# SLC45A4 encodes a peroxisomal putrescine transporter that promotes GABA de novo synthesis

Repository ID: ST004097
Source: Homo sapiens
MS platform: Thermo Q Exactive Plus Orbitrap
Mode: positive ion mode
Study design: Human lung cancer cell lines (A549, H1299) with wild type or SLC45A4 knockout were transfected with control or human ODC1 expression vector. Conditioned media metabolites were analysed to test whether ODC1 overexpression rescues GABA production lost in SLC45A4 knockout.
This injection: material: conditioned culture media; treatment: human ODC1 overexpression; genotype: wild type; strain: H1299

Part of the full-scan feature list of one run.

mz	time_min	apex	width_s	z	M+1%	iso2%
355.246	1.21	7.7e4	6	-	-	-
742.495	1.21	7.2e4	6	-	-	-
233.079	1.21	7.0e4	100	-	-	-
810.551	1.21	6.4e4	7	2	115	-
496.349	1.21	6.3e4	3	-	-	-
747.530	1.21	6.0e4	3	-	-	-
767.025	1.21	5.8e4	5	-	-	-
596.938	1.21	5.0e4	2	-	-	-
510.401	1.21	4.8e4	3	-	-	-
270.279	1.21	4.7e4	69	-	-	-
752.516	1.22	2.0e5	5	1	55	-
702.500	1.22	1.5e5	4	1	37	-
796.542	1.22	1.3e5	4	1	44	-
790.553	1.22	8.3e4	5	-	-	-
786.522	1.22	8.1e4	5	-	-	-
678.479	1.22	7.3e4	5	-	-	-
380.337	1.22	6.3e4	9	-	-	-
255.149	1.22	6.3e4	4	-	-	-
654.443	1.22	5.0e4	2	-	-	-
454.292	1.22	4.7e4	2	-	-	-
554.427	1.22	4.7e4	4	-	-	-
527.400	1.22	4.7e4	4	-	-	-
169.127	1.22	4.6e4	3	-	-	-
316.321	1.22	1.1e5	8	-	-	-
368.425	1.22	7.5e4	7	-	-	-
352.306	1.22	5.8e4	6	-	-	-
650.396	1.22	5.1e4	3	-	-	-
598.915	1.23	1.1e5	24	-	-	-
746.527	1.23	1.0e5	5	-	-	-
840.568	1.23	6.7e4	3	-	-	-
874.573	1.23	6.0e4	4	-	-	-
399.178	1.23	4.9e4	63	-	-	-
238.165	1.23	4.4e4	7	-	-	-
709.492	1.24	1.3e5	5	-	-	-
490.330	1.24	8.3e4	4	2	55	-
830.548	1.24	7.7e4	5	-	-	-
468.317	1.24	7.3e4	6	-	-	-
834.578	1.24	6.4e4	4	-	-	-
512.344	1.24	6.2e4	5	-	-	-
659.478	1.24	6.2e4	3	-	-	-
